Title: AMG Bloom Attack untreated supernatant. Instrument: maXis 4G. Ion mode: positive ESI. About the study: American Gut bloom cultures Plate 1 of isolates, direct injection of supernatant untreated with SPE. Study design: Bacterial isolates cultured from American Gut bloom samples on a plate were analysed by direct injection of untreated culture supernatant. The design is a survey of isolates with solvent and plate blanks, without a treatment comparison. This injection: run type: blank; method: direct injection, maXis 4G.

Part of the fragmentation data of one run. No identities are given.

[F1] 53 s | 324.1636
TALL (>30%): 200.1520 210.0896 229.1554 272.1367 292.1654
MEDIUM (10-30%): 112.0868 164.0937 183.1499 269.1617 301.1622

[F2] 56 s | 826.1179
TALL (>30%): 622.0289
MEDIUM (10-30%): 188.0713 205.0969 623.0346
SHORT (<10%): 146.0616 189.0743 540.0087

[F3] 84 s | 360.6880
TALL (>30%): 86.0964 110.0693 199.1812 227.1758 360.6872
MEDIUM (10-30%): 116.0722 129.1022 244.1248 247.1306 289.1584

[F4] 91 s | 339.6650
TALL (>30%): 147.0778 235.0839 244.1298 322.1160
MEDIUM (10-30%): 110.0731 130.0517 165.0763 227.1005 244.1680 304.0992

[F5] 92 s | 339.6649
TALL (>30%): 147.0751 165.0765 217.0731 235.0827 244.1636 304.1040 322.1176
MEDIUM (10-30%): 227.0990 294.1134 322.1780

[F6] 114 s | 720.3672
TALL (>30%): 720.3691
MEDIUM (10-30%): 129.1023 717.3396
SHORT (<10%): 110.0723 235.1195 244.1310 253.1297 355.1609 440.2536 605.3115

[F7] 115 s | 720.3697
TALL (>30%): 129.1028 720.3651
MEDIUM (10-30%): 110.0715 226.1190 253.1334 331.1665 428.2014 577.3054
SHORT (<10%): 235.1154 605.3132

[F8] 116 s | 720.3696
TALL (>30%): 110.0719 720.3657
MEDIUM (10-30%): 129.1019 156.0729 477.2403 577.2985 717.3413
SHORT (<10%): 207.1499 229.1519 492.2271

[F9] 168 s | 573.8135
TALL (>30%): 474.7444 475.2466
MEDIUM (10-30%): 171.1505 199.1451 475.7478
SHORT (<10%): 120.0814 215.1393 230.1117 344.1814 426.2183

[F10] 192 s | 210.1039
TALL (>30%): 82.9452 86.0965 115.0451 115.9572 120.0805 149.0090 149.9444 168.0612 169.0740 183.1477

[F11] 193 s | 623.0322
TALL (>30%): 243.9427 245.9373 246.9230 247.9344 331.9554 393.9697 477.9887 540.0085 558.0189 623.0308

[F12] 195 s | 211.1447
TALL (>30%): 211.1408
MEDIUM (10-30%): 86.0967 184.0116 189.0828
SHORT (<10%): 85.0631 121.1185 138.1257 146.9924 154.0771 155.1372

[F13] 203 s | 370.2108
TALL (>30%): 86.0950 178.0618 206.0572 229.1568 273.1317 274.1372 301.1250
MEDIUM (10-30%): 160.0573 183.1487 211.1414

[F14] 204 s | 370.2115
TALL (>30%): 178.0593 206.0540 229.1557 273.1371 301.1269
MEDIUM (10-30%): 160.0364 183.1533 211.1385 274.1372 360.0866

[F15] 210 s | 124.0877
TALL (>30%): 124.0887
MEDIUM (10-30%): 106.0744
SHORT (<10%): 79.0558 81.0147 97.0770 108.0541

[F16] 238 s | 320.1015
TALL (>30%): 252.1157 254.1104
MEDIUM (10-30%): 154.9947 176.1406 253.1178
SHORT (<10%): 131.0699 158.9274 161.0238 162.0925 279.1518

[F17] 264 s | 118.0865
TALL (>30%): 118.0857
MEDIUM (10-30%): 100.0383

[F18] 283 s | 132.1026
TALL (>30%): 86.0951 132.1003
SHORT (<10%): 80.9942

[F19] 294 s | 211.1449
TALL (>30%): 211.1471
MEDIUM (10-30%): 86.0934 176.0731
SHORT (<10%): 116.0015 143.9946 154.0596 156.0349 169.9921 175.1102 203.1048

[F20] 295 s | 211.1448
TALL (>30%): 211.1424
MEDIUM (10-30%): 126.0742 138.1358 154.0624 155.1262 183.1549 185.0411 192.0314 193.2049 195.1066

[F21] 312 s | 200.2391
TALL (>30%): 84.9584 112.0524 158.0535 177.9818 185.0916 190.0381

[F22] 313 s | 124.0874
TALL (>30%): 124.0872
SHORT (<10%): 87.1130

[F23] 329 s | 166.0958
TALL (>30%): 124.0873
MEDIUM (10-30%): 84.9575 103.0532 120.0828 124.0664 148.1005
SHORT (<10%): 112.9941 120.1106 121.0866 142.0361

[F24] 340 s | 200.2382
TALL (>30%): 200.2396
MEDIUM (10-30%): 177.9778
SHORT (<10%): 80.9511 85.1007 179.0021 180.0781 181.0798 197.0345

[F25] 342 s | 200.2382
TALL (>30%): 200.2401
MEDIUM (10-30%): 119.0656
SHORT (<10%): 143.0348 156.0775 171.1403 177.9809 179.0283

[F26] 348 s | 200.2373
TALL (>30%): 200.2398
SHORT (<10%): 80.9499 84.9619 131.9730 149.0586 149.9556 158.9608 164.9344 176.9760

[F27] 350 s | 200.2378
TALL (>30%): 200.2386
MEDIUM (10-30%): 164.9325
SHORT (<10%): 80.9486 115.9790 125.0699 154.1581 161.9865 172.1139 184.0696 197.1046

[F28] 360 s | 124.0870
TALL (>30%): 124.0872
MEDIUM (10-30%): 123.0916
SHORT (<10%): 123.0487 123.9354 124.0386

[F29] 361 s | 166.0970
TALL (>30%): 124.0870 166.1002
MEDIUM (10-30%): 84.9572 107.0582 125.0858
SHORT (<10%): 80.9484 82.9430 123.0709 123.0898 149.1080

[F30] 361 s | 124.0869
TALL (>30%): 124.0866
SHORT (<10%): 83.0586

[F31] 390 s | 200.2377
TALL (>30%): 200.2399
MEDIUM (10-30%): 191.0310
SHORT (<10%): 84.0348 139.0497 181.0742 187.9164

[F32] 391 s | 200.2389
TALL (>30%): 200.2394
MEDIUM (10-30%): 130.0554
SHORT (<10%): 82.9271 131.9741 158.9407 160.0554 160.0866 162.0049 164.9286 176.9731

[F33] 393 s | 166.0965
TALL (>30%): 124.0869 166.0987
MEDIUM (10-30%): 84.0477 84.9615 102.9713 120.0825 121.0854
SHORT (<10%): 91.0576 123.0903 125.0730

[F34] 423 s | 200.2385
TALL (>30%): 200.2403
MEDIUM (10-30%): 80.9476
SHORT (<10%): 82.9454 83.0731 109.0675 115.0509 158.0470 159.9496 176.9849 182.9665

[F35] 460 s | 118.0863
TALL (>30%): 118.0869
MEDIUM (10-30%): 76.9369

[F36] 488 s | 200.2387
TALL (>30%): 200.2351
MEDIUM (10-30%): 82.9435
SHORT (<10%): 80.9490 128.9556 140.9517 155.9256 155.9779 166.9845

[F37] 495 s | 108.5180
TALL (>30%): 82.0637 87.0030 88.0044

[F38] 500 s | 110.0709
TALL (>30%): 110.0693
MEDIUM (10-30%): 97.0085 106.0155
SHORT (<10%): 89.0053 93.0430 98.0086

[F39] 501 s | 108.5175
TALL (>30%): 82.0660

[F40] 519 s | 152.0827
TALL (>30%): 152.0825
MEDIUM (10-30%): 97.0170 109.0667 110.0742 118.9656 124.0829 135.0636 136.0585 136.0983 140.0526

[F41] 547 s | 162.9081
TALL (>30%): 82.0545 107.0596 114.9499 116.9720 117.0457 121.0792 122.0715 123.0695 133.9761 141.0446

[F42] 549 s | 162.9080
TALL (>30%): 95.0593 100.0746 122.0884 123.0920 131.0777 134.0677 135.1053 137.0758 148.0870 151.9890

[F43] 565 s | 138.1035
TALL (>30%): 138.1044
MEDIUM (10-30%): 80.9464 97.0638 110.0722 122.0909
SHORT (<10%): 79.0202 95.0602 98.0690 121.0756 135.0932

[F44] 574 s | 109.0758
TALL (>30%): 109.0779
SHORT (<10%): 97.0082 99.5084

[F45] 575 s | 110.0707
TALL (>30%): 110.0726
MEDIUM (10-30%): 97.0101
SHORT (<10%): 106.0130

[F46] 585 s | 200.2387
TALL (>30%): 200.2390
SHORT (<10%): 80.9486 82.9491 120.0768 140.9017 141.1068 141.9576 177.0083 177.9982 186.1044

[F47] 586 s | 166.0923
TALL (>30%): 120.0815 124.0880 166.0962
SHORT (<10%): 103.0560 107.9646 123.0948 125.0781 126.0790 148.0903 149.0624

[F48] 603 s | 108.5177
TALL (>30%): 87.0040 96.0095
MEDIUM (10-30%): 77.9987 95.0118 97.0126 98.0131 105.0138
SHORT (<10%): 86.0041 88.0236 106.0151

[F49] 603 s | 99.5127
TALL (>30%): 88.0050 97.0103 98.0079
MEDIUM (10-30%): 87.0035 88.0249 89.0025 96.0102
SHORT (<10%): 79.0000

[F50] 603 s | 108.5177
TALL (>30%): 87.0040 96.0093
MEDIUM (10-30%): 86.0062 105.0138
SHORT (<10%): 95.0120 97.0100 98.0128

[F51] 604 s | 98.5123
TALL (>30%): 87.0046 96.0090 97.0093
MEDIUM (10-30%): 88.0047
SHORT (<10%): 77.9979 79.0009 88.0222 96.9549

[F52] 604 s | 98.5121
TALL (>30%): 87.0040 96.0095
MEDIUM (10-30%): 97.0086
SHORT (<10%): 77.9994 88.0045 90.9471

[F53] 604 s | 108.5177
TALL (>30%): 87.0042 96.0093
MEDIUM (10-30%): 105.0142
SHORT (<10%): 77.9995 86.0070 95.0130

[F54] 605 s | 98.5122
TALL (>30%): 87.0041 96.0094
SHORT (<10%): 77.9985 95.0127 97.0104

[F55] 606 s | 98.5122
TALL (>30%): 87.0042 96.0095
SHORT (<10%): 77.9992 90.9482

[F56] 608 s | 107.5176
TALL (>30%): 86.0072 87.0047 88.9557 93.0222 95.0112 96.0068
MEDIUM (10-30%): 84.0158 86.1073 87.9899 90.8970

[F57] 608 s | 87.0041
TALL (>30%): 75.0362 75.0595 79.9390 80.0127

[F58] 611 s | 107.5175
TALL (>30%): 86.0068 95.0116 96.0079
MEDIUM (10-30%): 87.0046 88.0235 88.9320 93.0199 98.0133
SHORT (<10%): 77.0012 90.9046

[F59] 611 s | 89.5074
TALL (>30%): 87.0040
SHORT (<10%): 77.9986 86.0071

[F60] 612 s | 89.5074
TALL (>30%): 87.0043
SHORT (<10%): 77.9993 88.0048

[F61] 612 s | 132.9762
TALL (>30%): 86.0971 113.9636
MEDIUM (10-30%): 84.0147 90.9045 97.9334 106.0107 108.9151 110.0280 111.0137 121.9664

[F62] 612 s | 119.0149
TALL (>30%): 96.0090 113.9652
MEDIUM (10-30%): 76.9354 78.9326 85.9514 89.9631 95.0143 105.0109 106.0340 108.0176

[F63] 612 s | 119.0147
TALL (>30%): 96.0097 105.0150 106.0337 113.9624
MEDIUM (10-30%): 89.9679 97.0105 97.0291 97.9959 113.9424 114.9767

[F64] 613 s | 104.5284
TALL (>30%): 81.0160 87.0043 90.0200 99.0225

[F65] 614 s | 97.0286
TALL (>30%): 87.0050
SHORT (<10%): 86.0040 95.0149

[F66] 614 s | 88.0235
TALL (>30%): 77.9976

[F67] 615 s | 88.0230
TALL (>30%): 78.0005 81.9368 86.0091

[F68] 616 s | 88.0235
TALL (>30%): 77.0034 77.9950 85.0130 86.0056

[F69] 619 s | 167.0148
TALL (>30%): 84.9590 102.9668 143.9958
MEDIUM (10-30%): 100.0332 120.9817 124.0872 125.0332 140.0478 162.0041 162.9760

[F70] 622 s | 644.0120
TALL (>30%): 644.0040
MEDIUM (10-30%): 178.9976 283.0338 313.0488 373.9085 400.7218 410.0083 493.8664 494.8599 604.9690

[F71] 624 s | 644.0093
TALL (>30%): 644.0118
MEDIUM (10-30%): 276.9918 376.7658 382.8292 418.9052
SHORT (<10%): 152.0374 219.0267 358.8668 462.8091 477.8482

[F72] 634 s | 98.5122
TALL (>30%): 87.0060 96.0098
MEDIUM (10-30%): 95.9779
SHORT (<10%): 90.9426 97.0097

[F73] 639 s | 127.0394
TALL (>30%): 84.9588 127.0413
MEDIUM (10-30%): 109.0282 115.0105 120.9825
SHORT (<10%): 99.0456

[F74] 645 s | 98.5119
TALL (>30%): 87.0037 96.0094
MEDIUM (10-30%): 77.9979

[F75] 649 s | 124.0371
TALL (>30%): 113.0397 124.0405
MEDIUM (10-30%): 80.0500 90.9476 97.9922 98.9831 103.1301 110.0160 119.0171

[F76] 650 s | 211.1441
TALL (>30%): 211.1459
MEDIUM (10-30%): 86.0988 114.0919 172.9512
SHORT (<10%): 130.9317 143.9903 154.0739 167.0196 195.1238 207.0258

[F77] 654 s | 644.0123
TALL (>30%): 644.0130
MEDIUM (10-30%): 271.0427 305.9506 325.7731 332.8867 420.3963 451.8751 492.4316 520.8105
SHORT (<10%): 484.3775

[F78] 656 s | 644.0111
TALL (>30%): 644.0112
MEDIUM (10-30%): 286.8501 338.9911 369.8714 522.3336
SHORT (<10%): 237.0327 288.9187 384.9658 434.8274 464.9724

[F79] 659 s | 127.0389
TALL (>30%): 84.9585 127.0415
MEDIUM (10-30%): 102.9704 109.0294
SHORT (<10%): 102.9440 108.0429

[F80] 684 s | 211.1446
TALL (>30%): 211.1463
MEDIUM (10-30%): 86.0950
SHORT (<10%): 82.0380 114.0922 138.1186 143.9936 154.0702 168.0791 183.1428 186.9543

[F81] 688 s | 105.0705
TALL (>30%): 105.0684
MEDIUM (10-30%): 86.0558

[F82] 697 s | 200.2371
TALL (>30%): 200.2387
SHORT (<10%): 83.0895 99.0651 99.9461 102.9525 136.0340 151.0749 153.0663 172.1027 178.0098

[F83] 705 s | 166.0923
TALL (>30%): 120.0810 124.0877
MEDIUM (10-30%): 83.0644 121.0818
SHORT (<10%): 84.0486 103.0562 123.0499 124.0669 125.0712 151.0666

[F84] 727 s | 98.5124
TALL (>30%): 87.0039 96.0079
MEDIUM (10-30%): 86.0061 94.0120
SHORT (<10%): 88.0053 90.9438 96.9456

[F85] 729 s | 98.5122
TALL (>30%): 87.0046 96.0096
SHORT (<10%): 77.9986 82.0664 82.9977 86.9826

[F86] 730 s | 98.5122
TALL (>30%): 87.0046 96.0092
MEDIUM (10-30%): 90.9505 95.0102
SHORT (<10%): 88.0025 88.0264 97.0108

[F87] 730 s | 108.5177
TALL (>30%): 78.0001 87.0038 96.0103 105.0147
MEDIUM (10-30%): 86.0049 98.0115
SHORT (<10%): 97.0122 100.9422

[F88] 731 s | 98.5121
TALL (>30%): 87.0036 96.0088
SHORT (<10%): 86.0083 88.0058 89.0094 96.0696

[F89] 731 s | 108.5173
TALL (>30%): 87.0045 96.0090
MEDIUM (10-30%): 86.0068
SHORT (<10%): 78.0009 88.9536 89.0090 96.0684 98.0120 105.0102 107.0157

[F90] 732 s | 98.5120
TALL (>30%): 87.0031 96.0085
MEDIUM (10-30%): 77.9978 88.0016 95.0144
SHORT (<10%): 97.0109

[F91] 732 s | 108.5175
TALL (>30%): 87.0035 96.0103
SHORT (<10%): 90.9027 95.0130 99.9490 105.0152 106.0128 106.0344

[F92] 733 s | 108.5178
TALL (>30%): 87.0043 96.0089
MEDIUM (10-30%): 86.0073 105.0150
SHORT (<10%): 77.9966 89.0817 97.0056 106.0142

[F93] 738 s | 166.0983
TALL (>30%): 84.9596 124.0859 125.9852 143.9950 166.1003
MEDIUM (10-30%): 125.0744 126.0675 143.0533 152.1531 162.0076

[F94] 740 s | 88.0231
TALL (>30%): 87.0039

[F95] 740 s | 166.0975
TALL (>30%): 84.9600 124.0878 166.0954
MEDIUM (10-30%): 102.9711 125.0859 125.9860 143.9975
SHORT (<10%): 84.0491 141.0527 156.9649

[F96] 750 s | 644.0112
TALL (>30%): 644.0126
MEDIUM (10-30%): 338.8557 351.7829 419.8734 436.8856 449.7005 470.8438 476.3394 584.2961 638.7725

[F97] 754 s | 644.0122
TALL (>30%): 644.0121
MEDIUM (10-30%): 252.9212 325.9082 331.8486 393.8813 394.8757 429.8996 463.3896 495.4724 497.8000

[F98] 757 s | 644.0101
TALL (>30%): 644.0139
MEDIUM (10-30%): 185.9529 228.9049 243.1336 322.9402 327.8513 473.9939 514.2042 559.7781 602.0301

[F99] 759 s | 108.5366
TALL (>30%): 87.0043 96.0093
MEDIUM (10-30%): 77.9999 86.0058 88.9522 93.0212 98.9392 106.0347
SHORT (<10%): 99.9501

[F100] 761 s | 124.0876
TALL (>30%): 124.0844
SHORT (<10%): 79.0561 84.9592 93.0221 99.9449 106.0687 115.9475
